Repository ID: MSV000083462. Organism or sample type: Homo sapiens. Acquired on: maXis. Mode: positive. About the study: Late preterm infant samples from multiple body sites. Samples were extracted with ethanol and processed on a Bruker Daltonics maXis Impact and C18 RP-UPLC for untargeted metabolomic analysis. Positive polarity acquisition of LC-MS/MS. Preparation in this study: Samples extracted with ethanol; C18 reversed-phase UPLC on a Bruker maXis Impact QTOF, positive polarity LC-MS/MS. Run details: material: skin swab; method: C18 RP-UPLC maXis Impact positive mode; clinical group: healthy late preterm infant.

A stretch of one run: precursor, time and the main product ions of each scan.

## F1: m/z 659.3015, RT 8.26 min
idx	Ion m/z	Relative
1	124.083	15
2	133.089	15
3	147.109	14
4	525.192	12
5	581.257	18
6	583.265	15
7	637.316	13
8	639.325	14
9	643.478	12
10	656.457	18
11	656.952	20
12	657.398	16
13	657.470	72
14	659.301	1000

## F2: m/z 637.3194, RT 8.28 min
idx	Ion m/z	Relative
1	147.120	81
2	239.055	33
3	325.206	29
4	337.032	329
5	338.036	34
6	393.096	411
7	394.102	63
8	469.130	57
9	525.192	345
10	526.196	82
11	581.255	1000
12	582.259	290
13	583.260	54
14	637.318	371

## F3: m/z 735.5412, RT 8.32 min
idx	Ion m/z	Relative
1	117.097	21
2	732.464	41
3	733.463	47
4	733.523	26
5	735.537	1000

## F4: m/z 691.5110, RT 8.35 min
idx	Ion m/z	Relative
1	125.005	23
2	133.092	24
3	146.096	17
4	169.028	24
5	581.257	20
6	637.325	17
7	688.446	27
8	688.488	38
9	689.380	81
10	689.436	39
11	691.512	1000

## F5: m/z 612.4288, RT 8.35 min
idx	Ion m/z	Relative
1	117.094	17
2	157.106	18
3	175.135	15
4	209.062	17
5	265.127	17
6	417.241	23
7	608.886	53
8	609.339	42
9	609.390	70
10	609.859	15
11	609.919	24
12	610.354	23
13	610.436	18
14	612.426	1000

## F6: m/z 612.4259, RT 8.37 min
idx	Ion m/z	Relative
1	133.090	15
2	259.041	26
3	265.130	14
4	269.135	15
5	315.107	19
6	447.298	20
7	563.394	18
8	608.883	83
9	609.347	46
10	609.387	97
11	609.889	31
12	610.384	16
13	610.421	30
14	612.426	1000

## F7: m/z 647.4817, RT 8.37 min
idx	Ion m/z	Relative
1	169.030	25
2	221.148	17
3	337.113	729
4	338.114	35
5	452.270	15
6	644.411	74
7	645.344	26
8	645.424	41
9	647.483	1000

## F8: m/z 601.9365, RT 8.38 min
idx	Ion m/z	Relative
1	117.094	262
2	133.086	191
3	179.075	242
4	259.039	403
5	315.104	1000
6	365.144	307
7	389.262	224
8	471.188	234
9	499.258	285
10	505.345	194
11	527.247	424
12	545.261	481
13	563.387	222
14	599.377	576

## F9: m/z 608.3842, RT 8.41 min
idx	Ion m/z	Relative
1	323.098	60
2	367.125	111
3	401.297	61
4	445.326	73
5	455.177	45
6	489.353	69
7	499.200	47
8	533.376	60
9	543.225	63
10	577.406	54
11	605.427	89
12	605.460	120
13	606.413	98
14	608.381	1000

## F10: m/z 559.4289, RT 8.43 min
idx	Ion m/z	Relative
1	85.105	19
2	125.000	21
3	165.092	37
4	207.104	27
5	207.141	59
6	251.133	29
7	337.114	17
8	411.144	20
9	445.309	22
10	455.179	35
11	533.380	17
12	557.349	26
13	557.393	27
14	559.430	1000

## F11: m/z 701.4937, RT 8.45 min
idx	Ion m/z	Relative
1	115.077	10
2	117.089	15
3	133.088	22
4	309.285	8
5	310.288	9
6	311.291	16
7	365.145	19
8	687.500	14
9	698.464	12
10	698.803	11
11	699.128	10
12	699.417	9
13	699.475	27
14	701.494	1000

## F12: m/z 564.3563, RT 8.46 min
idx	Ion m/z	Relative
1	125.002	83
2	165.093	123
3	207.105	88
4	207.140	228
5	251.130	112
6	267.165	64
7	323.098	70
8	401.295	112
9	411.151	65
10	445.319	132
11	489.352	78
12	561.388	70
13	562.385	68
14	564.353	1000

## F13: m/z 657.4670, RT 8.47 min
idx	Ion m/z	Relative
1	89.061	9
2	124.081	11
3	133.090	22
4	175.122	11
5	177.119	9
6	339.127	10
7	653.918	11
8	654.390	12
9	654.442	10
10	654.758	14
11	655.113	17
12	655.451	30
13	657.468	1000

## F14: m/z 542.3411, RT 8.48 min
idx	Ion m/z	Relative
1	125.003	64
2	169.028	79
3	323.092	107
4	367.121	73
5	401.296	128
6	411.147	125
7	445.322	101
8	455.174	79
9	489.349	59
10	499.203	56
11	533.375	96
12	539.391	77
13	540.370	87
14	542.342	1000

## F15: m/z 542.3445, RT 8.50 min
idx	Ion m/z	Relative
1	125.002	69
2	169.029	70
3	323.093	131
4	337.112	52
5	367.122	62
6	383.287	55
7	401.298	118
8	411.151	79
9	445.317	106
10	489.351	80
11	515.376	53
12	533.378	75
13	539.370	70
14	542.342	1000

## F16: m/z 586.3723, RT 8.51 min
idx	Ion m/z	Relative
1	367.124	49
2	401.293	84
3	411.149	78
4	427.318	52
5	445.327	62
6	455.177	81
7	489.346	94
8	499.200	59
9	533.378	78
10	559.396	50
11	577.403	82
12	583.399	129
13	583.904	69
14	586.369	1000

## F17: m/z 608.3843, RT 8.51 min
idx	Ion m/z	Relative
1	309.287	238
2	310.286	55
3	323.093	79
4	367.120	65
5	411.148	63
6	489.348	46
7	490.354	45
8	533.375	97
9	559.394	43
10	577.410	48
11	605.420	80
12	605.478	79
13	606.418	62
14	608.382	1000

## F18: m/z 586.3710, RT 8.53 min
idx	Ion m/z	Relative
1	323.095	60
2	367.120	97
3	411.145	75
4	445.326	77
5	455.177	71
6	471.344	68
7	489.355	82
8	533.377	121
9	559.389	68
10	577.402	99
11	583.405	182
12	583.905	89
13	584.396	72
14	586.369	1000

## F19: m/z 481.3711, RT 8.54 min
idx	Ion m/z	Relative
1	479.351	1000

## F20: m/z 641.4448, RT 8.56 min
idx	Ion m/z	Relative
1	117.092	14
2	175.137	14
3	313.203	12
4	325.205	48
5	326.209	18
6	337.111	34
7	638.391	15
8	638.433	15
9	638.879	18
10	638.927	13
11	639.394	29
12	639.453	27
13	639.901	13
14	641.446	1000

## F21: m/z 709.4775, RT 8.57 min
idx	Ion m/z	Relative
1	323.094	60
2	337.111	29
3	365.145	272
4	366.144	76
5	367.117	70
6	401.299	60
7	445.321	115
8	446.330	27
9	489.357	41
10	507.285	28
11	707.434	70
12	707.503	115
13	707.932	38
14	709.476	1000

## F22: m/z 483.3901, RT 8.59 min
idx	Ion m/z	Relative
1	147.118	32
2	481.372	593
3	483.391	1000

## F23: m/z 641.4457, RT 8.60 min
idx	Ion m/z	Relative
1	117.093	30
2	133.085	9
3	177.115	10
4	233.183	12
5	325.205	52
6	337.113	35
7	447.298	18
8	563.382	12
9	637.901	11
10	638.437	18
11	638.910	11
12	639.392	27
13	639.468	12
14	641.447	1000

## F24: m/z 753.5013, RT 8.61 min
idx	Ion m/z	Relative
1	279.065	15
2	323.092	37
3	357.268	13
4	367.123	63
5	368.117	13
6	383.285	37
7	401.295	31
8	445.322	102
9	446.324	18
10	489.351	29
11	507.279	17
12	751.464	23
13	751.532	71
14	753.503	1000

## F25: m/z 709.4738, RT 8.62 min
idx	Ion m/z	Relative
1	323.092	69
2	337.112	18
3	365.144	279
4	366.145	58
5	367.119	56
6	383.283	20
7	401.293	107
8	402.294	25
9	445.321	117
10	706.400	29
11	707.452	54
12	707.509	127
13	707.927	23
14	709.476	1000

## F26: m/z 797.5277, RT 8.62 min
idx	Ion m/z	Relative
1	133.089	16
2	323.095	40
3	337.110	16
4	357.271	16
5	367.119	74
6	383.283	18
7	401.292	27
8	411.145	40
9	445.321	79
10	446.326	19
11	489.352	39
12	551.303	26
13	795.563	46
14	797.530	1000

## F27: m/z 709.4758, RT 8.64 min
idx	Ion m/z	Relative
1	108.089	30
2	323.092	140
3	357.266	27
4	365.144	280
5	366.148	51
6	367.116	47
7	401.298	163
8	402.300	28
9	445.326	54
10	489.350	29
11	706.531	23
12	707.415	60
13	707.503	91
14	709.475	1000

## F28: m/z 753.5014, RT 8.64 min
idx	Ion m/z	Relative
1	323.092	49
2	337.114	17
3	339.257	16
4	367.123	62
5	383.291	16
6	401.297	69
7	445.324	68
8	446.328	30
9	463.258	16
10	489.345	19
11	507.273	27
12	751.466	16
13	751.529	46
14	753.502	1000

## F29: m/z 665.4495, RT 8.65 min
idx	Ion m/z	Relative
1	323.092	126
2	325.205	33
3	339.255	24
4	357.273	65
5	358.273	21
6	365.148	30
7	401.294	151
8	402.308	33
9	445.326	49
10	463.247	23
11	663.407	55
12	663.479	140
13	663.903	40
14	665.448	1000

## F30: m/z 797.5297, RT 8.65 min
idx	Ion m/z	Relative
1	184.077	38
2	323.091	43
3	357.270	15
4	367.120	61
5	368.126	16
6	383.285	15
7	401.294	24
8	427.313	15
9	445.324	76
10	481.369	15
11	489.347	39
12	533.376	17
13	795.564	32
14	797.528	1000

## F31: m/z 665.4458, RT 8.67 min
idx	Ion m/z	Relative
1	117.093	24
2	279.068	47
3	323.093	114
4	325.210	24
5	357.268	89
6	365.148	58
7	401.299	184
8	402.297	40
9	445.322	61
10	662.491	30
11	663.391	72
12	663.475	145
13	663.902	40
14	665.447	1000

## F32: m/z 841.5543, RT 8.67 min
idx	Ion m/z	Relative
1	295.229	13
2	323.094	29
3	357.271	14
4	367.117	40
5	383.285	21
6	401.295	14
7	411.142	27
8	427.317	22
9	445.330	32
10	489.349	60
11	820.577	15
12	821.579	11
13	839.590	29
14	841.556	1000

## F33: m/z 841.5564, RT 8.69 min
idx	Ion m/z	Relative
1	323.095	31
2	357.265	11
3	367.120	41
4	401.297	23
5	411.150	20
6	427.314	16
7	445.322	46
8	489.350	41
9	490.350	15
10	507.276	15
11	551.311	11
12	839.518	13
13	839.574	34
14	841.555	1000

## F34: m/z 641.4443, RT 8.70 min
idx	Ion m/z	Relative
1	89.059	39
2	115.076	37
3	133.089	44
4	169.029	30
5	325.206	181
6	337.107	125
7	338.114	52
8	447.303	29
9	637.903	42
10	638.387	42
11	639.404	44
12	639.465	54
13	639.902	29
14	641.445	1000

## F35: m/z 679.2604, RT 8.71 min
idx	Ion m/z	Relative
1	337.111	478
2	338.115	75
3	339.117	24
4	365.144	1000
5	366.146	173
6	677.454	49

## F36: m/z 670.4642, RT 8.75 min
idx	Ion m/z	Relative
1	117.093	18
2	186.128	15
3	325.208	19
4	365.138	19
5	366.141	12
6	402.299	12
7	447.304	11
8	621.424	13
9	666.452	11
10	667.450	76
11	667.517	60
12	668.445	22
13	668.519	33
14	670.466	1000

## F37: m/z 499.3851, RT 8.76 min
idx	Ion m/z	Relative
1	115.965	33
2	121.104	35
3	381.282	64
4	497.292	54
5	497.367	282
6	499.385	1000

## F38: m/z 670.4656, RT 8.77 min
idx	Ion m/z	Relative
1	117.093	17
2	175.135	16
3	186.128	10
4	233.181	11
5	325.205	19
6	365.145	14
7	505.347	10
8	621.426	11
9	666.457	11
10	667.454	58
11	667.528	38
12	668.422	11
13	668.515	17
14	670.466	1000

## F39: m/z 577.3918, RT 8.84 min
idx	Ion m/z	Relative
1	261.113	43
2	313.242	257
3	314.241	40
4	337.113	140
5	338.113	37
6	357.269	152
7	365.151	51
8	393.210	82
9	394.217	38
10	437.237	181
11	438.238	57
12	575.420	345
13	575.844	38
14	577.393	1000

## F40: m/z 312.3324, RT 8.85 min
idx	Ion m/z	Relative
1	88.078	80
2	105.035	126
3	116.973	25
4	149.063	327
5	312.333	1000

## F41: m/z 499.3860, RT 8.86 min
idx	Ion m/z	Relative
1	261.117	38
2	381.276	26
3	459.332	159
4	460.342	34
5	497.363	95
6	499.383	1000

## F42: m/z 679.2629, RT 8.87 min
idx	Ion m/z	Relative
1	124.082	105
2	146.097	27
3	174.075	20
4	337.039	22
5	337.112	565
6	338.115	141
7	365.143	1000
8	366.147	291
9	367.149	36
10	677.442	56

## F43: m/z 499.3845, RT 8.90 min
idx	Ion m/z	Relative
1	456.265	55
2	459.326	86
3	497.292	59
4	497.373	228
5	499.384	1000

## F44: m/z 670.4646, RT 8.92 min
idx	Ion m/z	Relative
1	117.095	29
2	197.014	38
3	325.215	30
4	365.141	88
5	366.146	30
6	389.257	34
7	402.312	31
8	407.209	68
9	447.301	57
10	505.350	32
11	563.390	32
12	667.451	235
13	668.436	85
14	670.467	1000

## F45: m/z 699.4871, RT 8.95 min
idx	Ion m/z	Relative
1	108.092	8
2	115.076	14
3	117.091	24
4	175.136	22
5	389.263	15
6	401.356	11
7	563.383	16
8	621.431	10
9	679.482	9
10	696.481	9
11	696.939	11
12	697.443	13
13	697.492	12
14	699.488	1000

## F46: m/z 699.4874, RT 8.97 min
idx	Ion m/z	Relative
1	117.093	40
2	157.105	9
3	175.136	22
4	331.214	12
5	389.253	9
6	447.304	12
7	505.347	9
8	563.387	15
9	621.431	9
10	679.474	12
11	696.439	10
12	696.929	11
13	697.507	12
14	699.485	1000

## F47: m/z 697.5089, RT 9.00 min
idx	Ion m/z	Relative
1	117.091	1000
2	157.108	293
3	175.132	500
4	233.173	399
5	313.205	310
6	337.109	251
7	389.255	468
8	447.301	783
9	505.334	488
10	563.384	414
11	621.427	421
12	679.479	389
13	694.473	333
14	695.467	650

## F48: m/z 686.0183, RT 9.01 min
idx	Ion m/z	Relative
1	117.093	1000
2	157.107	245
3	175.136	484
4	186.128	269
5	233.179	336
6	313.207	273
7	331.216	337
8	389.257	789
9	447.296	765
10	503.323	245
11	505.345	630
12	563.387	570
13	621.426	371
14	679.469	376

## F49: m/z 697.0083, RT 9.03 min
idx	Ion m/z	Relative
1	117.093	1000
2	157.107	581
3	175.137	406
4	384.333	943
5	389.257	474
6	401.361	665
7	447.309	621
8	505.343	466
9	563.385	479
10	621.428	621
11	665.611	333
12	679.470	352
13	693.476	387
14	695.468	390

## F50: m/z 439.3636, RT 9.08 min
idx	Ion m/z	Relative
1	109.104	56
2	135.118	83
3	149.098	75
4	149.134	70
5	218.231	53
6	233.187	53
7	287.242	75
8	423.369	53
9	439.362	1000

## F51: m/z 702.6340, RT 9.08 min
idx	Ion m/z	Relative
1	355.308	52
2	365.143	96
3	367.310	42
4	384.332	435
5	385.337	147
6	401.358	220
7	402.365	81
8	665.609	142
9	666.608	85
10	698.979	198
11	699.485	1000
12	699.986	673
13	700.489	376
14	700.993	100

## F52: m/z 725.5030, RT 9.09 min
idx	Ion m/z	Relative
1	117.088	48
2	133.091	68
3	146.096	47
4	323.091	73
5	357.268	44
6	415.304	56
7	447.304	68
8	463.261	44
9	467.320	67
10	621.333	49
11	723.410	83
12	723.489	1000
13	723.609	449
14	725.503	544

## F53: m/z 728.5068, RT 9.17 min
idx	Ion m/z	Relative
1	117.092	26
2	146.095	14
3	186.127	20
4	447.299	28
5	505.345	14
6	563.384	17
7	679.470	14
8	724.979	38
9	725.503	130
10	725.840	155
11	726.175	89
12	726.508	63
13	726.836	20
14	728.506	1000

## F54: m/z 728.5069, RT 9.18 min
idx	Ion m/z	Relative
1	117.093	20
2	175.138	19
3	389.259	14
4	447.298	16
5	505.341	17
6	563.386	20
7	621.439	11
8	724.978	18
9	725.505	95
10	725.838	102
11	726.173	69
12	726.502	31
13	726.840	13
14	728.507	1000

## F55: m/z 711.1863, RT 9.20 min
idx	Ion m/z	Relative
1	108.086	80
2	115.077	95
3	117.092	231
4	157.125	66
5	175.135	92
6	233.176	78
7	323.092	95
8	365.142	143
9	366.145	127
10	401.291	129
11	447.296	99
12	621.429	60
13	707.498	60
14	709.472	1000

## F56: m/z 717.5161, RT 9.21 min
idx	Ion m/z	Relative
1	115.076	414
2	117.092	886
3	157.108	316
4	175.135	596
5	186.128	346
6	233.179	390
7	313.204	334
8	331.214	334
9	389.257	880
10	447.300	1000
11	505.342	844
12	563.384	763
13	621.427	622
14	679.470	513

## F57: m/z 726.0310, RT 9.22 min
idx	Ion m/z	Relative
1	117.092	179
2	175.135	143
3	323.090	148
4	337.110	521
5	389.259	170
6	447.296	279
7	505.343	270
8	563.385	112
9	621.427	228
10	622.435	110
11	679.468	166
12	723.406	171
13	723.488	1000
14	724.486	565

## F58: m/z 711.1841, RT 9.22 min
idx	Ion m/z	Relative
1	108.087	157
2	117.093	166
3	137.109	67
4	157.127	70
5	166.130	84
6	175.137	93
7	233.179	65
8	365.145	124
9	366.142	138
10	367.122	57
11	401.293	83
12	445.325	60
13	708.405	77
14	709.472	1000

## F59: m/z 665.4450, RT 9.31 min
idx	Ion m/z	Relative
1	87.045	36
2	313.243	47
3	323.096	77
4	357.262	165
5	365.135	41
6	401.291	63
7	437.237	44
8	663.479	250
9	665.447	1000

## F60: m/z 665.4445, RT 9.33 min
idx	Ion m/z	Relative
1	295.230	37
2	323.096	73
3	357.264	166
4	358.272	58
5	365.139	135
6	401.298	151
7	402.297	51
8	663.476	225
9	665.444	1000

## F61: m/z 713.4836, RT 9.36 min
idx	Ion m/z	Relative
1	108.088	101
2	115.076	130
3	117.091	203
4	175.135	113
5	233.179	113
6	389.257	86
7	447.301	133
8	505.342	102
9	563.388	104
10	621.429	103
11	679.456	89
12	710.476	365
13	711.455	131
14	713.481	1000

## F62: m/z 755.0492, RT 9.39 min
idx	Ion m/z	Relative
1	117.093	151
2	157.105	153
3	175.134	183
4	389.260	167
5	401.292	127
6	447.298	223
7	505.342	197
8	563.383	195
9	621.424	149
10	751.510	192
11	751.841	246
12	752.173	125
13	752.508	116
14	753.499	1000

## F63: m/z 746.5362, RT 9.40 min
idx	Ion m/z	Relative
1	115.077	316
2	117.092	845
3	157.125	289
4	175.136	392
5	233.179	276
6	313.203	289
7	389.259	830
8	447.298	1000
9	505.341	887
10	506.344	276
11	563.383	654
12	621.424	595
13	679.468	503
14	737.510	474

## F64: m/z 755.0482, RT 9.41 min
idx	Ion m/z	Relative
1	117.093	162
2	175.135	138
3	186.126	151
4	389.257	231
5	447.301	203
6	505.352	183
7	563.385	166
8	621.423	152
9	679.468	129
10	737.523	155
11	751.839	286
12	752.170	183
13	752.507	140
14	753.497	1000

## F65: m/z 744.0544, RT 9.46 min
idx	Ion m/z	Relative
1	115.077	776
2	117.092	612
3	175.135	488
4	186.127	422
5	389.256	728
6	445.283	389
7	447.297	1000
8	503.327	381
9	505.343	737
10	563.385	642
11	621.427	586
12	679.469	573
13	737.517	365
14	742.502	865

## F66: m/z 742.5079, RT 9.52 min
idx	Ion m/z	Relative
1	115.076	78
2	117.095	72
3	157.119	55
4	175.134	64
5	387.242	86
6	389.259	101
7	445.287	53
8	447.301	135
9	505.345	67
10	561.366	59
11	563.382	97
12	621.429	61
13	679.474	84
14	742.505	1000

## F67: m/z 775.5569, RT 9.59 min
idx	Ion m/z	Relative
1	115.077	379
2	117.093	991
3	157.106	290
4	175.134	556
5	186.126	313
6	233.178	327
7	331.213	302
8	389.257	993
9	447.298	1000
10	505.341	933
11	563.383	808
12	621.427	681
13	679.469	543
14	737.510	414

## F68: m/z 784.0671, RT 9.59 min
idx	Ion m/z	Relative
1	108.084	410
2	117.093	975
3	157.106	523
4	175.136	943
5	186.129	619
6	233.179	674
7	313.202	359
8	389.255	629
9	447.301	793
10	505.341	793
11	563.387	814
12	621.421	1000
13	679.463	834
14	737.513	541

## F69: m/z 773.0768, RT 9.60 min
idx	Ion m/z	Relative
1	115.076	354
2	117.092	748
3	175.135	605
4	186.127	291
5	233.179	371
6	389.257	744
7	447.299	1000
8	505.340	739
9	563.385	692
10	564.385	282
11	621.426	631
12	622.428	283
13	679.467	569
14	737.510	479

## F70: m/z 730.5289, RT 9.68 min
idx	Ion m/z	Relative
1	108.086	246
2	115.075	122
3	117.092	228
4	133.088	135
5	166.131	187
6	175.135	320
7	233.178	230
8	389.261	142
9	447.300	146
10	563.388	186
11	727.481	1000
12	727.980	653
13	728.480	376
14	728.977	125

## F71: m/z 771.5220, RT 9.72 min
idx	Ion m/z	Relative
1	115.078	115
2	117.092	152
3	175.137	93
4	186.130	69
5	387.243	64
6	389.256	155
7	445.288	84
8	447.299	129
9	505.339	109
10	563.391	83
11	621.423	137
12	679.470	136
13	737.516	94
14	771.524	1000

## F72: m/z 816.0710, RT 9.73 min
idx	Ion m/z	Relative
1	175.138	23
2	186.126	22
3	331.212	12
4	389.256	12
5	447.281	11
6	503.323	13
7	505.338	29
8	563.386	12
9	621.420	24
10	679.471	21
11	680.469	16
12	737.522	11
13	814.549	57
14	816.070	1000

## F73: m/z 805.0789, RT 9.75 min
idx	Ion m/z	Relative
1	117.092	659
2	157.106	324
3	157.125	283
4	175.136	480
5	186.127	349
6	233.179	340
7	389.256	608
8	447.300	1000
9	505.342	884
10	563.385	691
11	621.426	667
12	679.467	601
13	737.511	418
14	795.557	355

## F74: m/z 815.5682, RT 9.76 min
idx	Ion m/z	Relative
1	175.133	15
2	186.125	18
3	233.183	10
4	371.245	9
5	389.258	21
6	447.297	25
7	505.339	18
8	561.368	11
9	563.383	20
10	621.424	20
11	679.474	12
12	737.506	10
13	795.554	9
14	815.568	1000

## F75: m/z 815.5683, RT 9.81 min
idx	Ion m/z	Relative
1	117.093	13
2	157.107	8
3	175.137	12
4	186.127	13
5	389.258	14
6	447.299	17
7	505.343	18
8	563.383	11
9	564.391	7
10	621.430	19
11	679.465	13
12	737.509	12
13	795.546	9
14	815.567	1000

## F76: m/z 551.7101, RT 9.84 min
idx	Ion m/z	Relative
1	174.073	58
2	175.073	54
3	249.050	95
4	389.260	54
5	505.337	77
6	541.285	54
7	551.710	1000

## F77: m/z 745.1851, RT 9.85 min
idx	Ion m/z	Relative
1	175.137	40
2	186.127	32
3	389.258	32
4	409.271	34
5	438.296	28
6	496.339	45
7	505.342	33
8	525.351	31
9	525.854	36
10	554.376	31
11	563.386	33
12	679.462	28
13	737.500	40
14	745.186	1000

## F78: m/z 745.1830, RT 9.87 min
idx	Ion m/z	Relative
1	115.077	22
2	117.092	35
3	124.082	24
4	175.138	31
5	380.249	32
6	438.286	37
7	438.794	33
8	447.297	29
9	467.310	34
10	496.352	22
11	621.424	39
12	664.047	33
13	679.462	25
14	745.184	1000

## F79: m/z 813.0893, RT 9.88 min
idx	Ion m/z	Relative
1	157.106	566
2	175.134	635
3	186.128	758
4	215.148	375
5	337.104	1000
6	389.249	881
7	447.292	525
8	467.319	452
9	505.340	868
10	563.379	781
11	621.428	562
12	679.469	616
13	680.468	489
14	811.538	470

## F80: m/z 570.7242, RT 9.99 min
idx	Ion m/z	Relative
1	155.082	22
2	174.072	48
3	175.070	15
4	203.096	30
5	232.117	25
6	233.112	16
7	249.068	30
8	305.092	19
9	307.107	15
10	389.261	18
11	481.229	20
12	539.278	22
13	563.380	25
14	570.723	1000

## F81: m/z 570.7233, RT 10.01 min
idx	Ion m/z	Relative
1	154.057	18
2	174.068	44
3	175.074	17
4	203.097	47
5	204.095	21
6	209.035	22
7	232.117	32
8	233.110	16
9	249.065	23
10	261.137	27
11	447.295	19
12	505.338	31
13	563.379	39
14	570.724	1000

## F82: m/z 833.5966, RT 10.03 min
idx	Ion m/z	Relative
1	115.077	598
2	117.091	1000
3	157.107	553
4	175.136	811
5	186.126	463
6	233.178	504
7	389.254	984
8	447.298	966
9	505.339	824
10	563.382	897
11	621.425	782
12	679.467	834
13	737.508	777
14	795.547	482

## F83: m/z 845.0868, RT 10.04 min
idx	Ion m/z	Relative
1	99.080	12
2	117.093	12
3	175.132	12
4	186.127	23
5	389.254	17
6	447.289	27
7	505.342	21
8	563.386	29
9	621.426	25
10	679.472	21
11	795.547	12
12	796.561	11
13	843.580	111
14	845.089	1000

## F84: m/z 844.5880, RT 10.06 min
idx	Ion m/z	Relative
1	115.076	11
2	157.107	11
3	186.121	18
4	337.111	22
5	389.256	20
6	447.297	15
7	505.356	13
8	563.383	17
9	621.426	23
10	679.455	16
11	737.523	16
12	738.507	15
13	795.547	20
14	844.588	1000

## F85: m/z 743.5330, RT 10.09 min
idx	Ion m/z	Relative
1	117.092	674
2	174.074	660
3	215.146	560
4	261.141	702
5	337.111	688
6	342.226	688
7	380.248	964
8	409.266	752
9	438.293	745
10	447.295	730
11	505.342	589
12	525.365	787
13	621.421	801
14	737.500	1000

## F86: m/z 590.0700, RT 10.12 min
idx	Ion m/z	Relative
1	589.405	114
2	589.743	122
3	590.069	1000
4	590.404	912

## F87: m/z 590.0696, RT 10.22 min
idx	Ion m/z	Relative
1	117.090	10
2	155.082	13
3	174.072	21
4	175.072	13
5	175.136	11
6	203.098	17
7	204.096	10
8	232.118	14
9	249.067	14
10	261.138	17
11	447.295	14
12	505.335	13
13	563.380	17
14	590.069	1000

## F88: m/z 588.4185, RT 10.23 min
idx	Ion m/z	Relative
1	174.075	1000
2	175.072	468
3	203.095	726
4	232.115	611
5	233.111	324
6	249.064	396
7	307.110	293
8	389.250	401
9	409.279	425
10	447.294	501
11	496.332	370
12	505.337	370
13	558.024	496
14	563.375	367

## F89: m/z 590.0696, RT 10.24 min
idx	Ion m/z	Relative
1	115.075	12
2	117.091	16
3	174.075	40
4	175.073	14
5	203.095	30
6	204.092	18
7	232.115	17
8	247.052	15
9	261.139	11
10	329.190	14
11	389.256	27
12	438.290	14
13	505.341	14
14	590.069	1000

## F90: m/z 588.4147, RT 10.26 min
idx	Ion m/z	Relative
1	117.093	492
2	174.073	754
3	175.071	341
4	203.095	1000
5	204.095	413
6	232.117	901
7	233.120	583
8	249.052	460
9	313.201	337
10	389.252	452
11	447.300	707
12	505.338	428
13	558.015	444
14	563.384	437

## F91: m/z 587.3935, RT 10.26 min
idx	Ion m/z	Relative
1	117.093	410
2	174.073	1000
3	203.095	820
4	204.091	640
5	232.117	856
6	233.111	447
7	249.063	500
8	313.203	333
9	365.150	337
10	389.250	644
11	409.274	387
12	447.303	533
13	505.340	664
14	558.022	653
